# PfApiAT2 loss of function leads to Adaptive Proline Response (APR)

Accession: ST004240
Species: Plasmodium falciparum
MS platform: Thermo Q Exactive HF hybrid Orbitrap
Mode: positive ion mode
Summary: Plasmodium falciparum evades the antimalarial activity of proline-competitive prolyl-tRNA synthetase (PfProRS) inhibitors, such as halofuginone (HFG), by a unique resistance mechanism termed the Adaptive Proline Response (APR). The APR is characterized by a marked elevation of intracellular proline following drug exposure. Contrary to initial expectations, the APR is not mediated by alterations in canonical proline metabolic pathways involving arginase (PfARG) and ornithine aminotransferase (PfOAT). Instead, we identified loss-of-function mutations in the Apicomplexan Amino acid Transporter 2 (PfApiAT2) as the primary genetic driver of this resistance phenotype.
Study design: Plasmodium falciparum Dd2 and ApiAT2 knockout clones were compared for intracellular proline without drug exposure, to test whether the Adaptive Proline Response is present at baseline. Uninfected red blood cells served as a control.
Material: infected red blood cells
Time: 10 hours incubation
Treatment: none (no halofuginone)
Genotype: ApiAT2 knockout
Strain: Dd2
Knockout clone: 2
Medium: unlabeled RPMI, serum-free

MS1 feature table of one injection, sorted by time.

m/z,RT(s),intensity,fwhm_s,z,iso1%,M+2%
75.092,650,1.0e6,1,-,-,-
125.986,651,1.5e6,2,-,-,-
75.092,651,1.1e6,4,-,-,-
186.213,652,6.1e5,8,-,-,-
104.107,652,1.2e6,1,1,12,-
146.980,653,5.6e5,9,-,-,-
118.086,653,1.8e6,3,-,-,-
125.986,653,1.3e6,2,-,-,-
124.087,653,7.3e5,18,-,-,-
186.214,653,5.6e5,4,-,-,-
186.230,654,6.0e5,7,-,-,-
236.168,654,3.9e5,4,-,-,-
75.092,654,8.0e5,1,-,-,-
186.213,654,5.9e5,7,-,-,-
84.081,654,2.9e5,9,-,-,-
187.218,654,2.6e5,3,-,-,-
118.086,656,1.5e6,3,-,-,-
212.104,656,6.9e5,5,1,10,-
186.229,656,5.5e5,9,-,-,-
216.096,657,2.8e5,11,-,-,-
75.092,657,8.1e5,6,-,-,-
146.171,657,1.2e6,23,-,-,-
147.170,658,5.7e5,7,-,-,-
186.215,658,5.1e5,1,-,-,-
321.699,659,2.8e5,5,-,-,-
146.367,659,2.4e5,5,-,-,-
118.086,659,1.6e6,3,-,-,-
125.986,659,1.3e6,7,-,-,-
186.213,659,5.2e5,5,-,-,-
293.189,661,4.6e5,5,2,35,-
187.218,661,3.1e5,8,-,-,-
107.070,661,3.8e5,176,-,-,-
124.087,661,6.4e5,2,-,-,-
123.594,662,7.9e5,4,-,-,-
75.092,662,7.1e5,5,-,-,-
186.230,662,6.3e5,10,-,-,-
186.215,662,5.9e5,1,-,-,-
187.218,662,3.1e5,1,-,-,-
124.087,663,6.3e5,2,1,9,-
118.086,663,1.7e6,3,-,-,-
187.218,664,3.1e5,4,-,-,-
163.133,664,1.8e6,65,-,-,-
146.160,664,9.4e5,2,-,-,-
186.213,664,5.2e5,7,-,-,-
146.159,665,1.2e6,9,-,-,-
186.213,665,5.6e5,6,-,-,-
214.079,665,4.1e5,22,-,-,-
148.171,666,3.4e5,13,-,-,-
118.086,667,1.6e6,5,-,-,-
186.229,667,5.2e5,12,-,-,-
83.060,667,4.4e5,13,-,-,-
187.218,667,2.7e5,1,-,-,-
124.087,668,5.8e5,21,-,-,-
84.960,668,5.5e5,23,-,-,-
104.107,668,1.1e6,2,-,-,-
214.080,670,3.8e5,20,-,-,-
163.133,670,1.7e6,17,-,-,-
114.092,670,4.6e5,60,-,-,-
125.986,671,1.7e6,10,-,-,-
187.218,671,3.3e5,3,-,-,-
186.213,671,5.9e5,7,-,-,-
184.064,671,5.7e5,3,-,-,-
123.056,671,3.4e5,24,-,-,-
243.645,672,4.2e5,6,-,-,-
484.276,672,9.5e5,6,-,-,-
184.064,673,8.7e5,5,-,-,-
214.079,673,3.9e5,7,-,-,-
75.092,673,4.8e5,3,-,-,-
160.023,673,3.6e5,181,-,-,-
245.233,673,3.3e5,6,-,-,-
83.060,674,4.1e5,7,-,-,-
104.107,675,1.8e6,1,-,-,-
184.066,675,1.4e6,3,-,-,-
75.092,675,4.9e5,12,-,-,-
86.096,675,3.2e5,2,-,-,-
186.213,676,5.5e5,8,-,-,-
286.036,676,2.4e5,9,-,-,-
368.142,677,5.2e5,8,-,-,-
125.000,677,4.5e5,12,-,-,-
203.047,678,2.9e5,9,-,-,-
214.079,678,4.0e5,18,-,-,-
186.077,678,1.6e6,14,-,-,-
222.029,679,7.2e5,13,-,-,-
329.230,680,8.1e5,10,-,-,-
389.120,680,1.9e6,9,-,-,-
125.986,680,1.4e6,17,-,-,-
184.080,680,1.1e6,14,-,-,-
228.037,680,5.8e5,16,-,-,-
186.213,680,5.8e5,17,-,-,-
146.160,680,6.8e5,7,-,-,-
184.066,681,1.6e6,8,-,-,-
185.070,681,8.2e5,8,-,-,-
146.982,681,5.6e5,9,-,-,-
268.025,681,3.7e5,11,-,-,-
279.158,681,3.3e5,3,-,-,-
184.067,681,1.2e6,4,-,-,-
112.112,682,1.7e6,1,-,-,-
146.159,682,5.8e5,4,-,-,-
144.982,683,7.1e5,8,-,-,-
146.981,683,3.3e5,5,-,-,-
